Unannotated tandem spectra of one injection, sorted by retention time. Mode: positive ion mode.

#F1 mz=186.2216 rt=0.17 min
#m/z | Intensität [%]
186.2211 | 33
173.4781 | 100
123.2964 | 6
112.8954 | 13
111.7005 | 6
92.3965 | 5
91.1540 | 6
77.7434 | 6
73.7397 | 6
72.2148 | 6
71.4528 | 6
64.1490 | 7
57.7912 | 6
53.7483 | 6
51.2296 | 7

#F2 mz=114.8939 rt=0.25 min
#m/z | Intensität [%]
106.9839 | 27
97.0648 | 32
96.0806 | 93
89.0597 | 32
79.0541 | 82
74.0962 | 62
72.0807 | 100
69.0698 | 29
51.0124 | 31

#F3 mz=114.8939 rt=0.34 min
#m/z | Intensität [%]
96.0807 | 54
79.0540 | 70
76.9892 | 29
74.0963 | 55
72.0806 | 100
69.0699 | 36

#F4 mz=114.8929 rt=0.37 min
#m/z | Intensität [%]
96.0807 | 46
79.0540 | 64
74.0963 | 65
72.0806 | 100
69.0698 | 52

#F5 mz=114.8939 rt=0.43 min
#m/z | Intensität [%]
107.9463 | 26
103.0386 | 29
97.0649 | 34
96.0805 | 81
82.8997 | 26
79.0541 | 86
74.0964 | 51
72.0806 | 100
69.0698 | 50
59.0776 | 28

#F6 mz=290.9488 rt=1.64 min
#m/z | Intensität [%]
235.1629 | 6
219.1380 | 6
218.9635 | 25
195.9782 | 6
176.9537 | 9
158.9428 | 100
154.9722 | 6
78.9557 | 27
71.9895 | 7
62.9091 | 6

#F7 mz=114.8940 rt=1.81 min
#m/z | Intensität [%]
96.0806 | 74
79.0541 | 85
74.0963 | 44
72.0806 | 100
71.0853 | 31
69.0699 | 55
55.9070 | 30
50.0074 | 30

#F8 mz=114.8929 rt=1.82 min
#m/z | Intensität [%]
97.0647 | 40
96.0805 | 51
79.0541 | 100
74.0963 | 50
74.0597 | 44
72.0805 | 97
69.0698 | 35

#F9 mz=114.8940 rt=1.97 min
#m/z | Intensität [%]
96.0807 | 100
79.0540 | 98
74.0962 | 54
72.0806 | 87
69.0698 | 42
61.9393 | 32

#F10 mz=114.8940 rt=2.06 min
#m/z | Intensität [%]
104.8853 | 26
96.0806 | 61
79.0540 | 100
74.0963 | 38
72.0807 | 41
69.0698 | 63

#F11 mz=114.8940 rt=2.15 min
#m/z | Intensität [%]
96.0807 | 80
79.0541 | 100
72.0807 | 94
69.0698 | 93

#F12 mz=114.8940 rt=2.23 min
#m/z | Intensität [%]
96.0805 | 82
79.0541 | 100
74.0962 | 55
72.0806 | 84
70.0649 | 81
69.0697 | 40
59.0582 | 27
54.9368 | 31
52.0304 | 28

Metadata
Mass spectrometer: Thermo Fusion
Run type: standard
Method: positive ion mode
Material: metabolite standards
Title: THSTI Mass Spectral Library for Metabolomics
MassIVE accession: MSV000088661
